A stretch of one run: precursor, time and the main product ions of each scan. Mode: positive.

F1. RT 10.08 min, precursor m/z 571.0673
         m/z       height
    158.9668            1
    164.9250            1
    291.2015            1
    322.8751            1
    343.2298            1
    365.1454            1
    505.3960            1
    563.3860            1
    569.4830            1
    571.0674          100

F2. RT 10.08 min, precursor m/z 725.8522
         m/z       height
    380.2553            1
    467.8263            1
    496.3311            1
    505.3530            1
    525.3584            1
    722.5500            1
    723.4963            3
    723.5823            5
    724.0038            1
    725.8503          100

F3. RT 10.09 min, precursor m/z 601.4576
         m/z       height
    315.1635            5
    317.1808          100
    318.1825           17
    411.3707            7
    599.4435            4
    599.4783            4
    601.4602           33

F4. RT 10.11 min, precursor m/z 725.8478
         m/z       height
    409.2765            2
    438.2970            2
    467.3134            2
    679.4705            2
    722.5003            2
    722.5935            2
    723.4944            4
    723.5845            8
    724.2722            2
    725.8503          100

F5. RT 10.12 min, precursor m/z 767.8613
         m/z       height
    226.9574            6
    744.8621           86
    745.1980          100
    745.5303           63
    745.8688           34
    746.2020           13
    746.5381            6
    764.5688           10
    765.0465            3
    765.5439           10

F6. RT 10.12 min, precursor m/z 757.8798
         m/z       height
    117.0950           78
    409.2758           96
    438.2987          100
    447.3041           97
    467.3234           92
    563.3867           99
    621.4389           87
    679.4732           83
    737.5132           98
    755.5238           80

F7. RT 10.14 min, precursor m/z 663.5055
         m/z       height
    226.9589            3
    421.2799           11
    422.2842            4
    576.4696           10
    577.4717            4
    645.4927            3
    659.9648            3
    660.4890            6
    661.4822           16
    663.5029          100

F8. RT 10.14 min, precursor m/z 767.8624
         m/z       height
    226.9568            7
    337.1113            6
    744.8621           82
    745.1973          100
    745.5316           70
    745.8660           35
    746.2018           17
    746.5400            7
    764.5562            5
    765.5443            6

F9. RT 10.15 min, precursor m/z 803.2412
         m/z       height
    226.9576            2
    525.3578            2
    744.8663            8
    745.1951            6
    745.5347            4
    745.8690            3
    799.5559            4
    800.5585            3
    801.5697            9
    803.2413          100

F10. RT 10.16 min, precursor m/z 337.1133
         m/z       height
    267.1644            3
    335.1881           19
    337.1132          100

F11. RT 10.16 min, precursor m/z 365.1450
         m/z       height
     90.9792           24
    158.9672           17
    226.9593            5
    243.1030            6
    365.1440          100

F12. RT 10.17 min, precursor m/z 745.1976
         m/z       height
    409.2777            1
    438.3001            1
    447.3071            1
    467.3182            1
    496.3437            1
    525.3643            1
    554.3862            1
    743.5226            1
    743.5781            1
    745.1983          100

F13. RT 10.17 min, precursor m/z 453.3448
         m/z       height
    187.0417          100
    188.0461           10
    205.0542            6
    450.4188            6
    451.2764            3
    451.4194            5
    453.3448           15

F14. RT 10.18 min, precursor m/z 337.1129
         m/z       height
    335.1902           12
    337.1132          100

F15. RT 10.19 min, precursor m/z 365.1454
         m/z       height
     90.9781           32
    105.0374            3
    158.9682           28
    184.8954            3
    226.9595            9
    243.1030            8
    363.2313            3
    365.1457          100

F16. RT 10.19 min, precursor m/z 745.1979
         m/z       height
    389.2589            1
    409.2781            1
    438.2979            1
    467.3199            1
    496.3439            1
    525.3628            1
    679.4811            1
    737.5213            1
    743.5743            1
    745.1973          100

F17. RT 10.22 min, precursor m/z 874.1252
         m/z       height
    186.1291            1
    447.3031            1
    505.3472            1
    563.3896            1
    679.4755            1
    871.6047            2
    871.9449            1
    872.2847            1
    872.6155            4
    874.1252          100

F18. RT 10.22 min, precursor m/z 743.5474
         m/z       height
    409.2766           79
    438.2985           90
    447.3049           67
    467.3204          100
    496.3421           74
    525.3629           73
    737.5231           60
    740.2637           74
    740.5128           75
    741.5995           80

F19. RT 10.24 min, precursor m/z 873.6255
         m/z       height
    447.3052            1
    505.3480            1
    563.3920            1
    621.4312            1
    679.4767            1
    871.6040            1
    871.9440            1
    873.6252          100

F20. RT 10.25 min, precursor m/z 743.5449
         m/z       height
    409.2772           80
    438.2991          100
    438.8025           73
    467.3200           82
    496.3424           59
    525.3657           63
    737.5217           72
    740.2656           87
    740.5137           82
    741.6030           70

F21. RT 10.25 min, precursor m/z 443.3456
         m/z       height
    158.9681            3
    179.0731            3
    259.0403            2
    315.1021            3
    389.1733            3
    441.3344            5
    443.3452          100

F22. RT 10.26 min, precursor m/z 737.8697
         m/z       height
    380.2556           41
    409.2776           57
    438.2995          100
    438.8006           37
    447.3037           60
    467.3212           71
    467.8221           48
    496.3412           84
    525.3681           50
    735.5301           55

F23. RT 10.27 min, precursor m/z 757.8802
         m/z       height
    389.2636           59
    409.2785           59
    438.2999           99
    447.3070           72
    467.3208           92
    496.3456           64
    505.3487           58
    621.4388           65
    679.4784           84
    737.5197          100

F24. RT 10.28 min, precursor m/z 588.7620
         m/z       height
    142.9415           75
    305.1807          100
    331.2113           51
    333.2102           48
    389.2611           93
    409.2804           44
    505.3470           72
    563.3904           74
    585.4694           60
    586.4622           52

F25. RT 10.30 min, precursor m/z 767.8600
         m/z       height
    744.8623           84
    745.1979          100
    745.5330           65
    745.8650           30
    746.1970           14
    746.5344            5
    764.2106            6
    764.5465            7
    764.8799            4
    765.6022            7

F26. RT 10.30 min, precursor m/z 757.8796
         m/z       height
    409.2778           97
    438.2990           86
    447.3029           96
    467.3203           87
    496.3432           74
    505.3479           75
    563.3936           60
    621.4307           85
    679.4780           74
    737.5179          100

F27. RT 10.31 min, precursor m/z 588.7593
         m/z       height
    172.0839           26
    204.1064           25
    301.1851          100
    302.1910           30
    305.1800           51
    333.2060           29
    447.3040           26
    505.3468           39
    585.4412           33
    586.4627           54

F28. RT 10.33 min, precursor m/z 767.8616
         m/z       height
    744.8633           91
    745.1970          100
    745.5318           61
    745.8656           36
    746.2004           18
    746.5363            5
    764.2108            5
    764.5496            9
    764.8792            5
    765.6011            8

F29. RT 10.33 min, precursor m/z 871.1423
         m/z       height
    186.1281           48
    389.2612           60
    447.3050           84
    505.3469           63
    563.3893           82
    621.4279           68
    679.4734          100
    737.5198           48
    868.5948           70
    869.0881           54

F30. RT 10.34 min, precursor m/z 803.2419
         m/z       height
    226.9584            4
    744.8624           18
    745.1969           23
    745.5334           13
    745.8634            6
    799.5518            8
    800.5521            4
    800.6088            4
    801.6242           66
    803.2410          100

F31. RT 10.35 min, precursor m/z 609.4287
         m/z       height
    226.9585            5
    265.9673            5
    471.3488            4
    590.0832           12
    590.4138            9
    590.7477            7
    606.4650           19
    607.4111            5
    607.4666           14
    609.4292          100

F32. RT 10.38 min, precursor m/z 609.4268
         m/z       height
    226.9550            1
    447.3053            1
    471.3536            5
    472.3562            2
    590.0870            3
    606.4675            6
    607.4003            2
    607.4993            5
    607.9116            1
    609.4271          100

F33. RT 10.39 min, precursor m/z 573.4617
         m/z       height
    261.1527          100
    262.1571           12
    275.1690            6
    289.1849            8
    319.2327            4
    337.1141            5
    365.1408            4
    570.4387            4
    571.4521           11
    573.4615           78

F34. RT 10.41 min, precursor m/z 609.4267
         m/z       height
    104.9943            1
    301.1474            1
    327.2013            1
    389.2652            1
    471.3534            4
    472.3507            1
    606.4705            2
    607.4012            1
    607.4890            3
    609.4280          100

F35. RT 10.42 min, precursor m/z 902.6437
         m/z       height
    186.1295            1
    745.1955            1
    873.6235            1
    874.1254            1
    899.6437            1
    899.9641            1
    900.3108            1
    900.6459            1
    900.9599            1
    902.6462          100

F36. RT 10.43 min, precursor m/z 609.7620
         m/z       height
    301.1506            1
    389.2605            1
    409.2762            1
    447.3059            1
    471.3483            1
    505.3454            1
    563.3935            1
    606.4710            1
    607.4792            1
    609.7625          100

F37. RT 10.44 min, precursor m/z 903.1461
         m/z       height
    226.9573            1
    621.4309            1
    744.8583            1
    899.6461            1
    899.9766            1
    900.3134            1
    900.9741            1
    901.3009            1
    901.6372            5
    903.1469          100

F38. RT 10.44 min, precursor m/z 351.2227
         m/z       height
    216.9256            5
    333.2130            8
    349.1974           16
    351.2224          100

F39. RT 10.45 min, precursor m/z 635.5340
         m/z       height
    158.9682           13
    226.9578           25
    609.4291           32
    609.7607           36
    610.0950           25
    610.4311           15
    633.4411           12
    633.5120           24
    633.7717            9
    635.5364          100

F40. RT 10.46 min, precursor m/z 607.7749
         m/z       height
    226.9556           36
    320.1983           30
    389.2588           44
    409.2776           25
    438.2947           38
    447.2979           35
    505.3479           38
    563.3887           34
    604.4574           50
    605.4709          100

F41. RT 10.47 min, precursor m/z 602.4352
         m/z       height
    315.1646          100
    316.1682           17
    317.1795           18
    319.1960           39
    343.2316           66
    599.4523           66
    599.7458           15
    600.4472           39
    600.4807           36
    602.4339           16

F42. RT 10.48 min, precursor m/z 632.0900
         m/z       height
     90.9783           10
    158.9683           20
    226.9559           51
    317.1797           18
    609.4277           98
    609.7620          100
    610.0966           60
    610.4295           30
    629.4832           34
    630.5002           21

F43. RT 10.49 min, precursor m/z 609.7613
         m/z       height
    447.2997            1
    505.3445            1
    607.4856            1
    609.7611          100

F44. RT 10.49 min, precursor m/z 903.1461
         m/z       height
    505.3456            1
    621.4338            1
    679.4778            1
    737.5192            1
    899.6511            1
    901.2961            1
    901.6349            2
    903.1456          100

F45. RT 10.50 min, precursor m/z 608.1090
         m/z       height
    323.2612           34
    380.2575           26
    409.2765           21
    438.3026           29
    447.2984           21
    505.3402           35
    563.3871           21
    605.4699           77
    605.5246          100
    606.5298           55

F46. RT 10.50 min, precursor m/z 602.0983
         m/z       height
    315.1646           62
    319.1964           74
    319.2275           30
    321.2479           19
    343.2295           84
    389.2578           24
    409.2784           19
    599.4683          100
    599.7418           18
    600.4717           42

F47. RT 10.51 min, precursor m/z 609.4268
         m/z       height
    389.2613            1
    606.5292            1
    607.5127            1
    609.4267          100

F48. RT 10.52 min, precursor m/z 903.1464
         m/z       height
    447.3016            1
    505.3439            1
    563.3879            1
    621.4296            1
    679.4747            1
    737.5187            1
    901.6348            2
    903.1453          100

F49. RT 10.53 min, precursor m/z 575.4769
         m/z       height
    216.9306            4
    261.1525            2
    263.1679            3
    289.1866            5
    319.2324           29
    320.2335            5
    337.1127            4
    573.4225            6
    573.4585            9
    575.4781          100

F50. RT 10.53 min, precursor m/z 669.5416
         m/z       height
    158.9683            2
    226.9547            2
    343.2291            5
    383.2278            5
    599.4763            8
    600.4794            4
    666.4700            3
    666.5449            4
    667.5065           10
    669.5410          100

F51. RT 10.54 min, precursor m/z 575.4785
         m/z       height
    226.9574            2
    247.1369            2
    289.1855            4
    319.2321           37
    320.2369            7
    337.1128            2
    572.4360            2
    573.3568            3
    573.4515            8
    575.4775          100

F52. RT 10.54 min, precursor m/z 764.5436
         m/z       height
    744.8611           63
    745.1956           70
    745.5315           38
    745.8638           19
    746.2037            8
    761.5740            4
    762.2734            3
    762.5273            3
    762.7770            3
    764.5450          100

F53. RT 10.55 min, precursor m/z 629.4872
         m/z       height
    317.1802          100
    318.1837           24
    345.2446            6
    609.4284           29
    609.7637           27
    610.0967           11
    626.5201           43
    627.4809           17
    627.5149           28
    629.4907           45

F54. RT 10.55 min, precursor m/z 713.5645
         m/z       height
    399.2194            2
    401.2377            5
    403.2492            4
    429.2678            4
    577.4349            5
    710.4943            3
    710.5450            4
    711.4625            2
    711.5538            7
    713.5693          100

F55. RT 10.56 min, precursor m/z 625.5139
         m/z       height
    226.9575            5
    315.1639            7
    317.1805           62
    318.1829            7
    540.0162            6
    622.0434           41
    623.0474            8
    623.4861            6
    623.5333            5
    625.5156          100

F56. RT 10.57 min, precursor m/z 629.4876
         m/z       height
    209.1184            4
    317.1801          100
    318.1839           21
    319.1855            3
    609.4266           13
    609.7617           12
    610.0969            7
    626.5176           27
    627.5152           13
    629.4877           35

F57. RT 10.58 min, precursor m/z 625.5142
         m/z       height
    317.1797           79
    318.1826            9
    343.2271            4
    540.0162            6
    622.0439           37
    622.4404            4
    623.0445            9
    623.4793            5
    623.5287            5
    625.5148          100

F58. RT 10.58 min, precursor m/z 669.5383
         m/z       height
    226.9570            3
    343.2293            4
    383.2283            3
    599.4741            7
    600.4785            3
    666.2281            3
    666.4990            2
    666.5542            2
    667.5018            6
    669.5419          100

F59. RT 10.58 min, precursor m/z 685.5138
         m/z       height
    399.2263            7
    401.2389          100
    402.2414           27
    403.2519            4
    682.4775            6
    682.5362            5
    682.5702            5
    683.5001           14
    683.5471           15
    685.5148           71

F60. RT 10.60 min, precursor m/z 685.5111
         m/z       height
    399.2213            5
    401.2393          100
    402.2420           29
    403.2437            5
    681.8226            4
    681.9778            5
    682.4938            5
    682.5781            5
    683.5449           23
    685.5150           62

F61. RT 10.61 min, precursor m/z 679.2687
         m/z       height
    337.1110           46
    338.1161            9
    365.1436          100
    366.1454           23
    676.4817            4
    676.5451            5
    677.4829            9
    677.5438           26

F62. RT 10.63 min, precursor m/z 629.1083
         m/z       height
    315.1616            3
    317.1794           30
    318.1833            6
    609.4277            4
    609.7639            3
    625.5146           18
    626.5165           23
    627.4803            5
    627.5152            8
    629.1088          100

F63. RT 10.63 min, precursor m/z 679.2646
         m/z       height
    337.1126           51
    338.1177            8
    365.1443          100
    366.1487           28
    675.5388            3
    676.4965            4
    676.5347            5
    676.5806            4
    677.4659            7
    677.5473           20

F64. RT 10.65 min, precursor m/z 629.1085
         m/z       height
    315.1627            1
    317.1800           18
    318.1832            3
    609.4299            1
    625.5147           11
    626.4357            1
    626.5179           12
    627.4355            1
    627.5150            3
    629.1084          100

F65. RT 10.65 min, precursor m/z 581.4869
         m/z       height
    142.9417            2
    158.9690            2
    164.9224            3
    226.9575            2
    578.9059            2
    579.1550            2
    579.4110            3
    579.4681            3
    579.5091            4
    581.4872          100

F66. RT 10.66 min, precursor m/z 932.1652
         m/z       height
    226.9584            1
    563.3894            1
    621.4252            1
    679.4853            1
    902.6374            1
    903.1459            1
    928.6320            1
    929.6521            2
    930.6581            6
    932.1667          100

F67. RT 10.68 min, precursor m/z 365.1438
         m/z       height
     90.9782           28
    129.9901            2
    158.9682           17
    163.0802            2
    226.9564            8
    243.1035            6
    365.1443          100

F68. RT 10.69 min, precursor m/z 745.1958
         m/z       height
    337.1154            1
    447.3056            1
    467.3170            1
    496.3434            1
    699.5038            3
    700.5130            2
    741.5237            1
    741.5732            1
    743.5483            2
    745.1957          100

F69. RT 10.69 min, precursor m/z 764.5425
         m/z       height
    409.2764            1
    438.2990            1
    467.3175            1
    699.5043            1
    744.8609            7
    745.1942            9
    745.5276            6
    745.8614            2
    762.5896            1
    764.5427          100

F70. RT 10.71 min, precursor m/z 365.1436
         m/z       height
     90.9783           23
    105.0371            2
    158.9668           21
    163.0794            2
    184.8946            2
    226.9568            7
    243.1041            5
    349.2072            2
    363.2263            2
    365.1434          100

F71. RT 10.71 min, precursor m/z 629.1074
         m/z       height
    317.1790            6
    318.1837            1
    389.2581            1
    505.3458            1
    621.4319            1
    625.5130            3
    626.5172            3
    627.5168            1
    629.1072          100

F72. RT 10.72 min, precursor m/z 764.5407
         m/z       height
    226.9565            1
    438.2989            1
    467.3191            1
    699.5084            1
    744.8594            4
    745.1923            4
    745.5291            3
    745.8579            1
    761.5919            1
    764.5418          100

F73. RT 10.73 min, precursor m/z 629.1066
         m/z       height
    317.1783            2
    447.3006            1
    625.5116            3
    626.5150            3
    627.5154            1
    629.1070          100

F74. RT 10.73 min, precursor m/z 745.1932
         m/z       height
    226.9560            1
    467.3161            1
    525.3624            1
    699.5079            2
    741.5473            2
    741.5997            1
    742.5475            1
    743.5185            3
    743.5634            3
    745.1936          100

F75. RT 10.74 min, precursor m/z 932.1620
         m/z       height
    447.2973            1
    563.3901            1
    679.4745            1
    795.5596            1
    929.6840            1
    930.6508            1
    932.1637          100

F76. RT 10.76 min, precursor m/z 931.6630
         m/z       height
    447.2986            1
    563.3859            1
    621.4293            1
    679.4763            1
    931.6627          100

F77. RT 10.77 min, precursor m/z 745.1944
         m/z       height
    226.9569            2
    265.9674            1
    467.3221            1
    699.5032            2
    741.5494            2
    741.5875            2
    741.7626            1
    742.5808            2
    743.5447            4
    745.1935          100

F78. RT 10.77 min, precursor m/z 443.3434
         m/z       height
    179.0691            6
    259.0386            5
    315.1033            5
    333.1185            4
    389.1799            7
    440.4234            4
    441.3249            4
    443.3425          100

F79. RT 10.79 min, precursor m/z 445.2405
         m/z       height
    179.0725            6
    259.0350            5
    315.1021            7
    333.1140            3
    389.1731            8
    443.2487            3
    443.3427          100
    445.2398           19

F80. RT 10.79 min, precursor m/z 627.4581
         m/z       height
    226.9568            8
    319.1934           25
    389.2642            8
    447.3036            9
    467.3172           11
    471.3931           12
    563.3832            7
    621.4349           10
    624.4827            8
    625.5126          100

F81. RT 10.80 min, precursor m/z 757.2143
         m/z       height
    380.2537           81
    409.2772           74
    438.2974           87
    447.3013           57
    467.3182          100
    496.3379           83
    554.3833           59
    754.5228           67
    755.0187           69
    755.5422           69

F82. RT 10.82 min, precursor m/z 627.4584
         m/z       height
    158.9681           12
    216.9282           12
    226.9550           23
    319.1962           40
    324.2103           15
    447.3029           13
    471.3911           26
    621.4280           13
    624.5301           14
    625.5126          100

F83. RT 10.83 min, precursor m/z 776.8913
         m/z       height
    380.2555           55
    389.2543           58
    409.2774           79
    438.2992          100
    447.3024           60
    467.3193           79
    496.3405           69
    525.3596           72
    679.4736           60
    737.5109           79

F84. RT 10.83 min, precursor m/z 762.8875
         m/z       height
    380.2543           61
    409.2754           72
    438.2941           93
    447.3000           77
    467.3157           94
    496.3417          100
    496.8443           63
    525.3624           67
    744.8563           59
    759.5656           91

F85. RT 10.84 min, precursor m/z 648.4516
         m/z       height
    318.1759            2
    333.2118            3
    337.1113           64
    338.1144            9
    628.7718           20
    629.1071           20
    629.4391           12
    645.5086            9
    646.5045            5
    648.4539          100

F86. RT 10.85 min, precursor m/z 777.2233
         m/z       height
    389.2594           54
    409.2733           66
    438.2966          100
    447.3018           68
    467.3191           75
    496.3443           67
    525.3589           52
    563.3870           56
    621.4305           58
    737.5154           58

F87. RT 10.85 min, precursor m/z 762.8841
         m/z       height
    226.9568           42
    409.2791           76
    438.2965           69
    467.3194           89
    496.3390          100
    554.3802           50
    737.5135           48
    744.8620           42
    745.1908           40
    759.5615           56

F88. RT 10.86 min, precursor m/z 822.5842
         m/z       height
    438.3002            2
    764.2112            5
    764.5450            8
    764.8780            6
    765.2021            2
    819.2191            2
    819.5823            2
    819.6314            2
    820.5911            2
    822.5840          100

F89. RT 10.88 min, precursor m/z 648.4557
         m/z       height
    226.9563            1
    337.1114           26
    338.1167            3
    628.7715            8
    629.1057            7
    629.4363            3
    629.7748            1
    645.5053            3
    646.5383            1
    648.4541          100

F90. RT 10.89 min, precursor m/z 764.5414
         m/z       height
    409.2747            1
    438.2961            1
    467.3175            1
    496.3408            1
    525.3600            1
    554.3802            1
    764.5414          100

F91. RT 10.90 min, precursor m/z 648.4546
         m/z       height
    226.9560            1
    337.1113           14
    338.1150            2
    447.3010            1
    628.7696            3
    629.1065            2
    629.4407            2
    645.5083            2
    646.5135            1
    648.4543          100

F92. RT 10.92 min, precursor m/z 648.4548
         m/z       height
    337.1110           11
    338.1137            1
    409.2725            1
    628.7744            1
    629.1097            1
    645.5125            1
    646.5092            1
    648.4547          100

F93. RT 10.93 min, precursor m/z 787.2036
         m/z       height
    764.2073           88
    764.5419          100
    764.8769           71
    765.2098           38
    765.5430           17
    765.8776            6
    783.5535            4
    783.8884            4
    784.2266            4
    785.6261           13

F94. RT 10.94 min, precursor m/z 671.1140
         m/z       height
    226.9538            4
    265.9693            4
    387.2589            6
    647.4510            5
    648.1204           90
    648.4532          100
    648.7892           71
    649.1227           26
    649.4644           10
    669.5156            5

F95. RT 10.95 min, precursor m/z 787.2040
         m/z       height
    764.2064           82
    764.5396          100
    764.8763           70
    765.2100           39
    765.5428           16
    765.8782            6
    783.5579            4
    783.8858            5
    784.2296            4
    785.6232           11

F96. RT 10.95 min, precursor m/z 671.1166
         m/z       height
    158.9676            3
    226.9529            3
    265.9706            5
    387.2576            5
    648.1188           96
    648.4530          100
    648.7885           67
    649.1213           33
    649.4571           13
    669.5229            3

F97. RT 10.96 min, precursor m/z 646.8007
         m/z       height
    317.1793           30
    337.1110          100
    389.2602           10
    409.2737           13
    438.2991           10
    447.2986           12
    467.3138            8
    563.3880            8
    643.4984           16
    644.5084           15

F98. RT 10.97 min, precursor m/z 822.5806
         m/z       height
    226.9559            2
    764.2113           10
    764.5370            9
    764.8745            7
    765.2208            3
    765.5500            2
    802.2936            2
    819.2313            2
    819.5834            2
    822.5833          100

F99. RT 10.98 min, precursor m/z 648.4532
         m/z       height
    337.1101            4
    338.1125            1
    447.2999            1
    648.4538          100

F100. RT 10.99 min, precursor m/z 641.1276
         m/z       height
    317.1786           51
    380.2517           31
    409.2729           24
    438.2961           29
    467.3175           31
    638.1066           29
    638.4537          100
    638.9612           64
    639.4721           32
    639.5311           52

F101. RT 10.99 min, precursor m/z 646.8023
         m/z       height
    317.1775           27
    337.1104          100
    351.2310           14
    438.2942           13
    447.3008           19
    505.3481           20
    563.3848           17
    621.4331           19
    643.4996           18
    644.4926           15

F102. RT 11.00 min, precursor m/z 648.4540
         m/z       height
    337.1107            3
    648.4542          100

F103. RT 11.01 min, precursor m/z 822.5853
         m/z       height
    226.9550            2
    525.3589            2
    764.2076            6
    764.5415            9
    764.8754            6
    765.2106            4
    765.5433            3
    819.5823            2
    820.5726            2
    822.5844          100

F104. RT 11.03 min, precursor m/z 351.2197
         m/z       height
     90.9774           13
    333.2140           12
    349.1949           16
    351.2188          100

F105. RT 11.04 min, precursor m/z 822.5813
         m/z       height
    226.9545            3
    764.2123            6
    764.5381            8
    764.8798            6
    765.2041            2
    802.2981            2
    802.5498            3
    819.2394            2
    819.5630            2
    822.5829          100

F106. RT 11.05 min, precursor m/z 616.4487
         m/z       height
    209.0847           10
    216.9266           12
    230.1266            9
    303.1964           10
    329.2125           10
    331.2278           13
    333.2083           37
    613.4990           11
    614.5117            8
    616.4456          100

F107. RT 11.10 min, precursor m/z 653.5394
         m/z       height
    226.9558            5
    317.1785           25
    337.1103          100
    338.1149           25
    650.1152            5
    650.4583            5
    651.4653            9
    651.5203            6
    651.9609            8
    653.5392           61

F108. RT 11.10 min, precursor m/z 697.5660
         m/z       height
    158.9663            7
    226.9557           15
    648.7931            6
    694.5901            5
    694.9902           14
    695.2382           22
    695.4987           26
    695.7402           13
    695.9831           22
    697.5691          100

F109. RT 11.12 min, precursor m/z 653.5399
         m/z       height
    317.1776           25
    337.1110          100
    338.1136           24
    649.7982            5
    650.1230            5
    650.5292            4
    651.4615           14
    651.5295            8
    651.9620           15
    653.5417           76

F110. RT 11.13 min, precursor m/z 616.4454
         m/z       height
    209.0829            9
    210.1132            9
    226.9527           12
    261.1503           10
    329.2115            9
    333.2148           16
    613.4819           19
    614.0941           12
    614.4201           13
    616.4440          100

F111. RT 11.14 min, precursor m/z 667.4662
         m/z       height
    226.9555            2
    648.1188           13
    648.4551           13
    648.7863            6
    649.1236            4
    649.4687            1
    663.9688            1
    664.4798            4
    665.5498            2
    667.4663          100

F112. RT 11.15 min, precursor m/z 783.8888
         m/z       height
    764.2049           93
    764.5391          100
    764.8721           58
    765.2072           31
    765.5394            9
    765.8749            4
    780.5377            4
    780.5828            3
    780.7844            4
    783.8865           52

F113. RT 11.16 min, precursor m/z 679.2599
         m/z       height
    226.9542            4
    337.1101           43
    338.1161            8
    365.1427          100
    366.1464           24
    675.5544            4
    676.5113            4
    676.5725            4
    677.4788            6
    677.5446            5

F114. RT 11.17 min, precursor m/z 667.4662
         m/z       height
    226.9576            1
    648.1182            5
    648.4534            4
    648.7832            2
    649.1247            1
    664.4814            2
    665.4650            1
    665.5691            1
    667.4654          100

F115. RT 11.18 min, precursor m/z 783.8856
         m/z       height
    764.2049           97
    764.5383          100
    764.8732           73
    765.2054           30
    765.5449           14
    780.5361            5
    781.6016            3
    783.8859           78

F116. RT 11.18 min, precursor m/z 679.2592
         m/z       height
    337.1116           55
    338.1139            8
    365.1423          100
    366.1440           25
    367.1484            4
    467.3162            4
    663.1985            6
    676.5674            7
    677.4825            6
    677.5292            8

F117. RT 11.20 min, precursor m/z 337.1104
         m/z       height
    130.9954            3
    335.1889           16
    337.1106          100

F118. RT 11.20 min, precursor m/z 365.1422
         m/z       height
     90.9783           37
    158.9681           29
    226.9558           11
    243.1003            5
    363.1887            2
    363.2193            2
    365.1430          100

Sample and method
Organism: Homo sapiens
MS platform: impact
Sample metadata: clinical group: type 1 diabetes; extract: methanol-water (1:1); method: C18 reverse phase, positive ESI, Bruker Maxis Impact; material: feces
Dataset: SEED Grants - - Fecal
